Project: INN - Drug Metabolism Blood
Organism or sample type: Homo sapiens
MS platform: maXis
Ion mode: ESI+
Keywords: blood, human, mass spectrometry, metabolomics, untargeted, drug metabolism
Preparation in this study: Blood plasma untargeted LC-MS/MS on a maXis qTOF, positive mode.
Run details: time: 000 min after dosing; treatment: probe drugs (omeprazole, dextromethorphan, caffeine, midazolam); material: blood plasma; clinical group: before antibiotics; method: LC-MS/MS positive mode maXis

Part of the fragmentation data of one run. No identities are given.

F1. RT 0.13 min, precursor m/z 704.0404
224.8360 (136) 443.7522 (20) 507.0277 (44) 538.6818 (22) 540.7635 (41)
585.7446 (26) 602.0295 (38) 608.9240 (30) 644.0136 (1000) 645.0203 (151)
646.0214 (130)

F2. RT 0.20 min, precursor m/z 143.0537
81.9627 (85) 83.0240 (55) 84.9602 (1000) 97.9726 (112) 101.9874 (107)
102.9687 (88) 121.9640 (75) 125.9869 (370) 126.9857 (75) 135.0094 (90)

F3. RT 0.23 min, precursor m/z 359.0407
96.9214 (70) 175.0452 (27) 199.9847 (29) 204.0197 (42) 232.9026 (35)
234.8957 (27) 255.0353 (20) 257.0420 (33) 269.0469 (231) 270.0570 (40)
287.0573 (25) 301.0385 (108) 315.0522 (35) 359.0401 (1000)

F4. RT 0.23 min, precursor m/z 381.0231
80.9494 (342) 82.9441 (92) 138.9058 (93) 164.9179 (74) 196.8578 (108)
198.8631 (100) 203.0517 (1000) 204.0525 (111) 214.8904 (121) 232.8944 (87)
254.8237 (87) 255.0301 (151) 269.0489 (85) 381.0221 (584)

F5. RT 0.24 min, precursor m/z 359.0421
114.8926 (33) 126.9755 (27) 134.0184 (16) 143.0810 (15) 146.0163 (21)
199.9888 (64) 204.0237 (42) 257.0515 (45) 269.0471 (229) 270.0532 (24)
283.0301 (17) 301.0383 (70) 315.0569 (52) 359.0430 (1000)

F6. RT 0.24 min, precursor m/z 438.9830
80.9486 (107) 200.8543 (62) 207.0111 (52) 255.0312 (43) 258.8154 (78)
324.8152 (45) 353.0241 (68) 381.0201 (214) 390.9807 (83) 396.9924 (66)
403.0052 (1000) 404.0070 (134) 405.0116 (70) 438.9822 (61)

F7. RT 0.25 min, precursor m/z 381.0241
80.9490 (108) 82.9450 (119) 96.9213 (52) 164.9283 (70) 198.8607 (79)
199.9845 (111) 200.8582 (104) 203.0511 (1000) 204.0566 (57) 207.0125 (82)
216.9600 (56) 262.9044 (71) 323.0166 (49) 381.0242 (600)

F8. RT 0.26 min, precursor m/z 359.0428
146.0183 (18) 178.0013 (18) 199.9889 (47) 204.0232 (75) 205.0271 (25)
255.0374 (36) 269.0472 (234) 270.0518 (29) 271.0600 (30) 287.0567 (25)
301.0370 (61) 315.0540 (21) 323.0291 (24) 359.0423 (1000)

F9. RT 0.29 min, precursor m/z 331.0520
186.0475 (33) 190.0418 (45) 213.0523 (42) 217.0809 (33) 225.0540 (51)
243.0646 (48) 251.0361 (31) 261.0696 (41) 269.0410 (51) 287.0532 (120)
288.1227 (39) 289.0325 (50) 289.0609 (42) 331.0533 (1000)

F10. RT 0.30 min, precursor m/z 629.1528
204.0245 (26) 315.0809 (105) 337.0608 (1000) 338.0634 (137) 629.1542 (52)

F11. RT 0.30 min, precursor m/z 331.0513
127.9962 (29) 166.9604 (38) 179.0467 (29) 182.9078 (32) 201.0491 (33)
203.0547 (76) 204.0474 (32) 225.0542 (46) 243.0688 (110) 261.0781 (34)
269.0522 (39) 287.0541 (238) 305.0656 (126) 331.0534 (1000)

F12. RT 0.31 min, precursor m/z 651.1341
203.0511 (29) 204.0230 (24) 255.0290 (25) 269.0444 (22) 315.0782 (1000)
316.0798 (87) 359.0428 (717) 360.0449 (70) 381.0262 (22) 403.0033 (30)
438.9853 (21) 651.1356 (273)

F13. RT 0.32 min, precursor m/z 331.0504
162.0560 (44) 166.9668 (29) 181.0655 (60) 183.0456 (47) 195.0411 (36)
199.0044 (36) 203.0564 (47) 207.0443 (35) 225.0541 (57) 234.9782 (33)
243.0663 (95) 287.0511 (134) 305.0699 (171) 331.0515 (1000)

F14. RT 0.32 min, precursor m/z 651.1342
315.0786 (1000) 316.0829 (60) 337.0606 (26) 359.0424 (629) 360.0475 (66)
375.0199 (30) 403.0118 (34) 651.1360 (262)

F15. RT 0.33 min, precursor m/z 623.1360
229.9193 (87) 274.9309 (85) 292.9192 (84) 315.0780 (88) 331.0483 (1000)
332.0544 (126) 337.0614 (88) 393.9708 (170) 415.9768 (119) 475.9897 (109)
477.9906 (127) 540.0074 (363) 540.9984 (84) 623.1359 (332)

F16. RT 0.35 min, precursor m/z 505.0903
135.0035 (52) 169.0359 (135) 236.9950 (35) 258.9815 (29) 267.0005 (33)
279.0452 (37) 317.0533 (39) 337.0606 (1000) 338.0618 (123) 339.0721 (30)
359.0489 (39) 412.9648 (27) 434.0833 (31) 438.0208 (27)

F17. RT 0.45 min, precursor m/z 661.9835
164.9997 (155) 315.0726 (486) 334.1383 (128) 353.0178 (303) 359.0403 (110)
369.0318 (124) 371.1220 (145) 373.9184 (114) 402.9961 (110) 439.9920 (117)
478.9836 (148) 622.0344 (166) 659.9846 (1000) 660.1059 (131)

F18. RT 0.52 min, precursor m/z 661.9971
184.0067 (66) 203.0483 (57) 315.0723 (93) 344.8673 (88) 359.0559 (66)
403.0097 (61) 440.9018 (61) 447.8610 (84) 515.0207 (61) 562.0806 (64)
591.0765 (74) 613.4528 (81) 622.0333 (142) 659.9867 (1000)

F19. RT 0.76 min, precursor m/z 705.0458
80.9488 (104) 204.9300 (28) 353.9853 (51) 526.8908 (31) 535.8169 (35)
554.8337 (56) 580.8849 (40) 603.2767 (35) 608.9436 (43) 614.9308 (38)
643.8932 (36) 644.0139 (1000) 644.9510 (44) 645.0134 (151)

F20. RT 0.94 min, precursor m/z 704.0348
241.0031 (33) 303.1367 (36) 349.0257 (30) 378.9584 (28) 390.7379 (42)
434.8499 (41) 457.0336 (27) 474.3397 (35) 498.8741 (33) 517.1702 (26)
572.7021 (26) 643.9271 (33) 644.0107 (1000) 645.0142 (212)

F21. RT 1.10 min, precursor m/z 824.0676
498.7742 (74) 501.4344 (86) 582.8837 (93) 585.9327 (71) 586.6875 (77)
600.9032 (89) 604.3678 (102) 622.0174 (96) 624.7414 (111) 641.7501 (151)
644.0166 (1000) 645.0197 (83) 646.8597 (71) 758.6827 (77)

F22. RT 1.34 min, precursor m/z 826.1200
202.0630 (39) 205.0964 (210) 288.9195 (43) 337.2629 (48) 464.8549 (52)
468.0693 (52) 539.9896 (39) 622.0267 (1000) 623.0350 (224) 625.1301 (39)
635.0897 (40) 639.9644 (55) 644.0193 (56) 783.0270 (55)

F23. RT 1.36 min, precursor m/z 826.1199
188.0682 (224) 189.0703 (40) 205.0980 (219) 249.0634 (36) 272.9367 (49)
525.0750 (36) 558.0272 (42) 622.0259 (1000) 623.0206 (80) 624.0391 (43)
624.3762 (39) 644.0064 (42) 755.3925 (56) 759.1403 (39)

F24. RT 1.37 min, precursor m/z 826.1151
130.0679 (38) 146.0605 (64) 188.0479 (38) 188.0710 (118) 189.0743 (80)
205.0970 (460) 455.0749 (44) 569.0524 (42) 621.0414 (43) 622.0273 (1000)
623.0338 (180) 644.0201 (121) 718.0443 (63) 722.9175 (46)

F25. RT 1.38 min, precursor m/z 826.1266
83.0214 (40) 146.0589 (57) 188.0693 (237) 205.0978 (223) 411.0560 (41)
477.9894 (33) 493.7466 (31) 605.9908 (34) 621.0264 (31) 622.0331 (1000)
623.0281 (178) 623.0967 (39) 623.8788 (33) 644.0236 (46)

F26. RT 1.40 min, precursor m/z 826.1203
80.9501 (35) 175.0367 (48) 188.0677 (139) 205.0927 (196) 207.1106 (32)
249.0564 (58) 540.0107 (131) 569.0523 (32) 588.1334 (38) 602.2162 (53)
622.0287 (1000) 623.0324 (100) 644.0175 (61) 656.5838 (35)

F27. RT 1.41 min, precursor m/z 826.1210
188.0268 (29) 188.0714 (149) 189.0697 (29) 205.0973 (333) 227.0783 (37)
249.0551 (40) 533.6082 (35) 592.9688 (36) 607.0729 (37) 622.0310 (1000)
622.9703 (33) 623.0354 (107) 624.0457 (60) 747.0400 (32)

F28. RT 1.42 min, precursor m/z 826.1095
188.0671 (235) 189.0763 (50) 205.0986 (253) 206.0661 (41) 206.1030 (38)
227.0795 (85) 249.0630 (62) 413.9798 (48) 478.0017 (40) 539.9984 (69)
622.0288 (1000) 623.0350 (90) 624.0397 (48) 644.0046 (43)

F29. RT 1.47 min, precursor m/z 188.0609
102.0522 (31) 116.0672 (21) 118.0655 (169) 119.0690 (45) 142.0670 (22)
143.0733 (25) 144.0802 (322) 145.0795 (23) 146.0602 (1000) 147.0683 (74)
170.0585 (61) 184.9693 (27)

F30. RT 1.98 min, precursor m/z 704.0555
83.0227 (45) 140.9023 (32) 353.9596 (36) 362.9236 (35) 372.9661 (47)
502.8476 (39) 577.9927 (57) 588.8878 (52) 592.1575 (49) 614.9221 (47)
629.8769 (44) 644.0153 (1000) 645.0186 (320) 646.0088 (130)

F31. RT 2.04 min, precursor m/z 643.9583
82.9428 (510) 200.9440 (469) 276.8367 (592) 351.8560 (388) 364.8665 (613)
365.1035 (613) 414.2165 (1000) 438.9688 (837) 445.9123 (347) 459.9837 (388)
542.7690 (653) 564.8644 (388) 602.0075 (449) 633.8755 (490)

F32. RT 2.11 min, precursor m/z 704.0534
224.0303 (65) 271.9817 (54) 376.9303 (84) 393.9690 (68) 405.0796 (46)
492.8485 (44) 571.4545 (53) 602.0139 (104) 618.0758 (58) 639.2900 (46)
644.0110 (1000) 645.0109 (161) 645.1716 (61) 680.8071 (58)

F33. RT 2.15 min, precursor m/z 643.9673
204.9353 (621) 360.9988 (448) 408.7067 (293) 409.0620 (448) 509.1915 (414)
527.2447 (448) 528.9195 (586) 534.8425 (276) 618.8422 (897) 641.0022 (1000)

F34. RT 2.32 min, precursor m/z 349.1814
120.9386 (57) 182.0209 (47) 200.9576 (98) 220.9300 (53) 228.8721 (61)
232.9874 (63) 244.9532 (45) 262.9899 (196) 281.0009 (127) 299.0125 (65)
304.0217 (67) 309.2151 (49) 326.9947 (49) 349.1800 (1000)

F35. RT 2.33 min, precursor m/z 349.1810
113.0219 (59) 163.0050 (65) 181.0183 (49) 226.9773 (70) 232.9878 (213)
234.9804 (59) 246.9891 (49) 280.9936 (55) 281.0232 (70) 304.0043 (67)
323.0236 (55) 338.8857 (67) 347.1228 (70) 349.1828 (1000)

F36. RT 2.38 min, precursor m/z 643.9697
82.9465 (692) 110.0239 (513) 146.1467 (641) 350.8927 (590) 402.1309 (641)
409.0914 (692) 460.8914 (436) 464.9487 (744) 478.8241 (615) 480.8764 (898)
515.9348 (462) 560.7233 (821) 602.0371 (513) 640.9875 (1000)

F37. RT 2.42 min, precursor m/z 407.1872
86.0983 (125) 202.8983 (65) 268.9354 (87) 288.1995 (128) 292.1277 (120)
298.1752 (76) 304.1973 (63) 323.1778 (123) 345.1975 (82) 348.1188 (98)
375.1245 (76) 401.2974 (74) 402.3076 (95) 407.1876 (1000)

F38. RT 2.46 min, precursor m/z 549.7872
110.0753 (109) 137.0539 (77) 169.0788 (77) 175.1162 (86) 243.0854 (83)
247.1082 (133) 296.1506 (255) 314.9955 (146) 324.0879 (75) 357.1432 (143)
383.9317 (86) 420.0146 (75) 516.2745 (105) 549.7911 (1000)

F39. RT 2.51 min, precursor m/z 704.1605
126.0540 (67) 149.0193 (78) 186.0780 (72) 204.0930 (105) 257.0891 (69)
274.0888 (186) 428.2464 (78) 494.5067 (67) 557.2903 (88) 608.3323 (65)
644.0118 (1000) 645.0212 (297) 651.0255 (87) 684.2212 (82)

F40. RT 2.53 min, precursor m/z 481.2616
117.0930 (65) 243.8503 (101) 249.0226 (90) 276.9343 (90) 287.1596 (88)
304.9907 (41) 345.1700 (52) 358.1429 (85) 361.0012 (59) 370.8235 (54)
398.0049 (62) 415.8951 (83) 423.9970 (54) 481.2610 (1000)

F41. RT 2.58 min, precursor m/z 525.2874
132.0013 (90) 132.9873 (84) 224.0618 (120) 244.9682 (111) 254.9342 (126)
263.0274 (78) 266.9594 (72) 346.9584 (57) 347.1416 (156) 350.7456 (99)
364.8352 (60) 396.9236 (75) 509.0961 (66) 525.2869 (1000)

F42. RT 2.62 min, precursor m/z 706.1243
169.1366 (89) 173.1293 (114) 201.1207 (181) 265.9309 (76) 451.8866 (89)
452.2049 (87) 491.0770 (80) 496.5826 (74) 526.9503 (94) 530.7942 (76)
568.3154 (85) 568.6611 (80) 614.9435 (98) 644.0077 (1000)

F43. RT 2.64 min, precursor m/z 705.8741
205.0932 (79) 343.8665 (68) 420.7397 (95) 511.2497 (90) 520.7754 (91)
552.8469 (65) 567.9794 (77) 573.8588 (65) 587.3286 (91) 594.6409 (72)
613.6568 (81) 644.0171 (1000) 645.0227 (118) 686.1336 (154)

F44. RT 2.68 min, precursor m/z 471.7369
86.0987 (657) 132.0995 (1000) 155.1161 (188) 202.1269 (202) 245.1901 (319)
251.1497 (207) 261.8695 (202) 296.1517 (286) 324.1383 (709) 372.1310 (188)
383.1834 (197) 384.1943 (202) 405.0991 (207) 453.3402 (296)

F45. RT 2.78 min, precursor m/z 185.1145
105.0347 (107) 111.9827 (51) 113.9655 (85) 113.9886 (45) 163.1133 (249)
181.1194 (158) 185.1153 (1000)

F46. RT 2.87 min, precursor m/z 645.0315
268.1544 (800) 389.0510 (900) 418.8737 (575) 451.1244 (750) 465.1917 (775)
474.9088 (600) 477.8120 (625) 502.7533 (675) 502.8546 (975) 502.9938 (675)
525.0565 (775) 585.7456 (700) 642.3940 (775) 643.3870 (1000)

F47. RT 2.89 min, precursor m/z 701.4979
84.9107 (63) 160.9214 (79) 279.1640 (72) 411.0149 (44) 414.1637 (59)
450.8592 (44) 518.8328 (44) 526.1748 (44) 545.5574 (52) 558.1123 (56)
558.8685 (54) 626.8536 (65) 644.0055 (1000) 645.0128 (80)

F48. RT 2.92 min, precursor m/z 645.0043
133.9839 (546) 211.0898 (564) 317.2328 (491) 320.9438 (509) 439.0948 (600)
459.8541 (527) 495.1825 (636) 511.3016 (1000) 527.3107 (509) 546.6731 (600)
557.6978 (600) 586.0762 (509) 607.7239 (618) 610.7740 (655)

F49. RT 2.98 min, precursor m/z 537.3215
176.0763 (96) 177.1073 (87) 187.0965 (126) 274.9466 (98) 291.0288 (93)
292.9112 (115) 314.0830 (98) 343.1628 (104) 368.7593 (73) 392.8596 (110)
432.8241 (115) 456.1244 (93) 530.7100 (104) 537.3265 (1000)

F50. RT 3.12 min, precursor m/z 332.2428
80.9391 (92) 82.9456 (103) 163.1121 (83) 196.0621 (60) 201.0192 (106)
214.9157 (60) 226.0747 (67) 241.8407 (69) 255.1077 (101) 261.8892 (76)
293.1306 (74) 299.7784 (97) 309.2147 (57) 332.2437 (1000)

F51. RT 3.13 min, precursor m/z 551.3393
154.9306 (114) 161.0119 (100) 179.1427 (83) 214.9457 (97) 294.9494 (150)
299.1310 (89) 366.9272 (91) 425.1214 (83) 438.9680 (111) 453.1839 (89)
453.9357 (86) 461.1520 (177) 462.9914 (80) 551.3363 (1000)

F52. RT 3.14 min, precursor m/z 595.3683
170.1375 (72) 259.0706 (70) 448.8008 (83) 450.9049 (102) 451.2028 (88)
464.8383 (78) 470.2635 (115) 476.2847 (80) 503.9346 (107) 518.9982 (96)
538.2501 (102) 549.2996 (190) 559.1798 (72) 595.3664 (1000)

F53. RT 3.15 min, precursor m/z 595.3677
135.0422 (73) 228.0895 (80) 240.9812 (65) 244.9483 (62) 314.9733 (80)
322.9537 (54) 467.2439 (67) 494.1678 (120) 511.1688 (69) 513.0698 (86)
515.1287 (69) 525.0865 (84) 544.1865 (69) 595.3667 (1000)

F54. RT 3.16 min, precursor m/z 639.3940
131.0681 (86) 222.8797 (109) 242.0715 (104) 270.9283 (93) 312.1637 (78)
328.9234 (68) 377.0371 (139) 477.1203 (68) 478.0202 (88) 509.0777 (76)
519.8888 (116) 520.8920 (71) 522.9411 (93) 639.3854 (1000)

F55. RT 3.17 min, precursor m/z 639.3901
222.8825 (86) 242.9662 (61) 245.1890 (68) 255.2092 (53) 273.0282 (65)
345.0979 (59) 420.6729 (78) 454.8478 (55) 511.8224 (103) 594.0761 (74)
594.9327 (59) 618.3571 (72) 620.8767 (57) 639.3909 (1000)

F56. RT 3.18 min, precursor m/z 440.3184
99.9843 (73) 132.9879 (83) 151.1440 (76) 257.9820 (66) 274.1996 (90)
322.9733 (120) 326.2784 (68) 330.9981 (68) 347.0877 (71) 360.8677 (56)
362.0971 (59) 387.0880 (83) 406.9012 (66) 440.3183 (1000)

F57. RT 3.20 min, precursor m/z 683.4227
83.0214 (102) 284.1422 (73) 310.9852 (102) 398.0072 (75) 433.2712 (97)
438.1668 (73) 452.0380 (75) 483.0783 (70) 506.3679 (89) 508.9989 (78)
518.0355 (86) 576.0564 (75) 680.6977 (113) 683.4237 (1000)

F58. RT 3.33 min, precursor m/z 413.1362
84.0720 (44) 142.9375 (1000) 144.9356 (44) 158.1019 (50) 160.9503 (69)
176.1540 (39) 268.1064 (52) 283.0975 (48) 306.9726 (41) 340.1050 (33)
384.1273 (48) 393.1340 (76) 411.1877 (46) 413.1400 (153)

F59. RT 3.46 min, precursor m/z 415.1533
117.0541 (79) 142.9383 (1000) 143.9309 (70) 144.9351 (188) 190.0904 (75)
201.1633 (98) 248.1773 (90) 252.1589 (73) 266.1735 (83) 310.9653 (68)
339.2583 (73) 348.8714 (83) 369.0322 (81) 415.1595 (548)

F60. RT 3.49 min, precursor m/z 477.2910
117.0874 (709) 124.0814 (764) 136.0062 (618) 164.9208 (1000) 176.7844 (746)
183.1279 (673) 188.8060 (782) 195.0210 (655) 199.1471 (637) 222.9206 (618)
260.1599 (800) 344.0286 (600) 363.0214 (855) 412.3336 (873)

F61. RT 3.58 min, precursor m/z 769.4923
86.0964 (147) 120.0809 (357) 159.1169 (132) 585.3110 (112) 626.9370 (121)
646.0004 (118) 737.2694 (130) 753.8594 (118) 758.3694 (118) 761.8577 (121)
762.5464 (121) 764.4711 (136) 767.3494 (132) 769.4906 (1000)

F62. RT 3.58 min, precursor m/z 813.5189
86.0988 (133) 120.0801 (231) 181.0625 (124) 226.1181 (162) 244.1334 (159)
298.1363 (144) 614.7769 (118) 628.8518 (114) 764.1146 (131) 796.0111 (170)
798.3820 (127) 808.0204 (133) 811.2945 (153) 813.5201 (1000)

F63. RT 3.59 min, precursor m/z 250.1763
173.0138 (56) 186.9483 (52) 211.0193 (49) 217.1307 (54) 250.1768 (1000)

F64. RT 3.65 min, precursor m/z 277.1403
80.9493 (59) 114.9841 (55) 201.0437 (61) 211.9826 (65) 277.1380 (1000)

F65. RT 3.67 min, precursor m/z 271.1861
133.1047 (83) 157.0181 (86) 193.1240 (93) 193.9722 (71) 248.9886 (83)
252.2152 (56) 256.2615 (161) 260.9408 (108) 271.1893 (1000)

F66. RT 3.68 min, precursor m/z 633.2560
190.0878 (92) 207.1122 (46) 233.0950 (52) 255.1149 (104) 271.1048 (46)
286.1339 (49) 299.1395 (458) 301.1209 (64) 301.1463 (80) 317.1086 (80)
326.1225 (64) 427.1465 (171) 429.1634 (63) 633.2589 (1000)

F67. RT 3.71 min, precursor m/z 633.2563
210.1361 (70) 239.1303 (64) 299.1397 (486) 300.1331 (71) 301.1304 (79)
308.1999 (64) 327.1396 (59) 338.8925 (55) 349.8860 (79) 366.0970 (58)
411.1559 (86) 427.1498 (53) 630.3713 (54) 633.2526 (1000)

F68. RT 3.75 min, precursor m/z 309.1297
163.0057 (81) 183.0408 (62) 186.9984 (54) 190.8544 (139) 210.9238 (77)
211.8502 (58) 224.1158 (60) 242.9042 (67) 262.0065 (48) 262.9217 (52)
309.1310 (1000)

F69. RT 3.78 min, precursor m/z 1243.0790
136.0723 (152) 147.0736 (173) 248.1207 (267) 288.1539 (644) 416.2165 (1000)
417.2223 (263) 702.3447 (309) 1199.6575 (145) 1238.3846 (138) 1240.6270 (137)
1241.0604 (294) 1241.2137 (387) 1241.3480 (276) 1241.4695 (267)

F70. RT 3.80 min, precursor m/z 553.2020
103.0760 (78) 157.0178 (99) 331.1640 (83) 357.3062 (96) 370.1911 (80)
377.1600 (298) 378.1735 (311) 381.2029 (115) 466.1639 (80) 470.2128 (80)
490.2512 (102) 494.2943 (169) 550.3354 (177) 553.1991 (1000)

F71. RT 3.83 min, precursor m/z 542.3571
89.0599 (750) 90.0572 (909) 101.0594 (954) 161.1233 (795) 174.0624 (1000)
177.1084 (818) 202.1193 (818) 208.0602 (773) 271.1092 (886) 347.1273 (818)
364.7092 (750) 412.4874 (750) 424.7814 (977) 536.3046 (841)

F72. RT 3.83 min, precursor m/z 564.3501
101.0620 (63) 103.0760 (88) 131.1095 (84) 138.0983 (75) 147.1044 (63)
208.1326 (69) 216.1305 (76) 235.1552 (75) 264.1672 (90) 336.1700 (82)
492.9618 (104) 519.3236 (71) 561.8401 (88) 564.3475 (1000)

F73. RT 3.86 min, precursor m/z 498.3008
95.0858 (87) 103.0748 (87) 195.9563 (92) 258.8025 (79) 277.1969 (82)
335.0853 (126) 335.6549 (76) 373.0461 (87) 375.1984 (95) 399.1947 (84)
410.8369 (89) 439.1202 (103) 470.0293 (95) 498.3042 (1000)

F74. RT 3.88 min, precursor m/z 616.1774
176.1276 (57) 229.1746 (51) 245.9317 (62) 287.9468 (51) 331.9542 (73)
393.8528 (61) 516.9510 (53) 525.1313 (65) 540.0024 (61) 557.1603 (408)
558.0259 (61) 558.1948 (96) 614.1749 (97) 616.1807 (1000)

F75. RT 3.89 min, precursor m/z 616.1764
103.0754 (19) 125.0840 (12) 231.1405 (15) 241.9383 (12) 498.1494 (69)
499.1420 (30) 499.1888 (12) 532.5573 (13) 555.1625 (23) 557.1656 (174)
558.1063 (16) 558.1644 (119) 614.1756 (64) 616.1803 (1000)

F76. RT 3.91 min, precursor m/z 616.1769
103.0726 (6) 133.0877 (5) 495.1291 (7) 496.1516 (6) 498.1466 (68)
499.1548 (17) 540.0091 (5) 543.1424 (8) 555.1796 (9) 557.1624 (117)
558.1663 (53) 560.1771 (5) 614.1790 (52) 616.1771 (1000)

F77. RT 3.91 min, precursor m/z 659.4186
177.1214 (20) 498.1504 (39) 557.1669 (88) 558.1713 (68) 559.1642 (32)
616.0880 (31) 616.1788 (1000) 617.1771 (315) 618.1804 (103) 626.1815 (27)

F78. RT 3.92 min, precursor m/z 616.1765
496.1453 (10) 498.1461 (74) 499.1504 (19) 500.1569 (5) 539.9947 (5)
543.1470 (6) 555.1674 (12) 557.1630 (157) 558.1633 (55) 559.1738 (12)
614.1767 (77) 616.1774 (1000)

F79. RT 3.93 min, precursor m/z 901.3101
209.0972 (160) 598.6336 (160) 603.3618 (118) 616.1766 (1000) 617.1837 (184)
644.0014 (139) 666.2975 (139) 767.4491 (118) 872.7635 (118) 880.6288 (154)
883.1163 (239) 885.2998 (139) 889.9136 (224) 897.7836 (196)

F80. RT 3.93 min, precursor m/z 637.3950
89.0583 (102) 147.1026 (104) 156.0722 (89) 177.1124 (86) 267.2044 (84)
316.1023 (76) 348.1020 (81) 348.7494 (81) 358.8899 (74) 426.2625 (79)
472.7637 (76) 530.4945 (109) 597.3201 (96) 637.3987 (1000)

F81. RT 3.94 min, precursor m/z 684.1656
89.0623 (196) 129.1007 (93) 468.9417 (96) 503.5673 (89) 521.1229 (86)
521.1445 (142) 546.8304 (96) 581.0013 (91) 638.1511 (128) 649.7069 (170)
656.1695 (1000) 657.1686 (522) 681.4271 (198) 681.9418 (242)

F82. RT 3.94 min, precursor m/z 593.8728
91.0784 (74) 175.0311 (81) 244.9477 (74) 257.1625 (94) 267.0877 (74)
287.1959 (76) 296.2724 (117) 300.1996 (74) 373.4063 (83) 397.2633 (92)
466.8315 (90) 504.8174 (74) 568.0620 (79) 593.8697 (1000)

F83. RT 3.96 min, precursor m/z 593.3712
82.9461 (60) 87.0786 (62) 131.1065 (96) 147.1022 (58) 171.0655 (65)
220.1479 (96) 243.1190 (62) 334.8845 (62) 386.9847 (112) 422.2521 (62)
487.8038 (80) 566.1448 (74) 574.3765 (85) 593.3659 (1000)

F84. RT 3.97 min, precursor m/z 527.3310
81.0677 (82) 89.0634 (227) 126.0667 (82) 143.1056 (96) 147.1013 (129)
229.1462 (80) 232.9252 (73) 245.1714 (70) 319.0980 (70) 413.1722 (73)
513.2868 (82) 524.3848 (84) 525.3617 (103) 527.3254 (1000)

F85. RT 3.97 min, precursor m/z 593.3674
131.0636 (82) 159.1012 (124) 240.9573 (80) 253.1504 (85) 304.8367 (75)
361.9450 (87) 378.9102 (87) 438.0669 (97) 470.7809 (82) 516.5007 (67)
517.6776 (85) 523.9727 (67) 550.8074 (60) 593.3658 (1000)

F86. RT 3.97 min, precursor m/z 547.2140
147.1015 (673) 189.1065 (439) 198.9722 (355) 228.0853 (365) 257.0879 (776)
295.1137 (393) 299.0943 (383) 388.8295 (383) 412.5013 (365) 511.1972 (925)
512.1714 (411) 513.3136 (448) 530.2047 (897) 547.2177 (1000)

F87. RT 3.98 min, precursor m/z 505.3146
89.0553 (106) 101.0923 (92) 103.0735 (86) 133.0844 (181) 147.0980 (83)
191.1287 (97) 192.9089 (89) 198.0898 (106) 249.8143 (132) 267.2133 (120)
331.2648 (226) 446.8008 (97) 480.9074 (95) 505.3145 (1000)

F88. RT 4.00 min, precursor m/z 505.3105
80.9521 (154) 89.0570 (119) 103.0740 (133) 142.9370 (123) 152.1104 (136)
255.1747 (116) 266.8766 (116) 307.2061 (119) 350.9131 (164) 422.8196 (116)
434.0423 (164) 480.8150 (116) 486.2564 (133) 505.3125 (1000)

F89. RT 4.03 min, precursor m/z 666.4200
89.0620 (107) 147.1000 (64) 155.1264 (73) 235.0194 (84) 278.1982 (70)
294.1970 (75) 333.2085 (64) 464.8627 (66) 506.8319 (91) 633.1430 (78)
636.3843 (94) 643.9382 (66) 663.9149 (66) 666.4111 (1000)

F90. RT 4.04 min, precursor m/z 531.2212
172.1107 (76) 255.3158 (156) 281.2887 (151) 344.8211 (73) 355.1878 (466)
356.2045 (248) 370.7219 (73) 403.2170 (64) 411.9340 (87) 490.8959 (83)
509.6232 (111) 528.2400 (80) 529.2012 (66) 531.2211 (1000)

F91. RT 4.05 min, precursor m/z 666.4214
80.9510 (101) 110.9306 (142) 129.0865 (101) 194.9395 (104) 216.1366 (107)
227.1559 (104) 249.1745 (123) 278.1997 (123) 507.2023 (117) 575.1678 (139)
630.2145 (104) 663.4271 (208) 663.8961 (151) 666.4172 (1000)
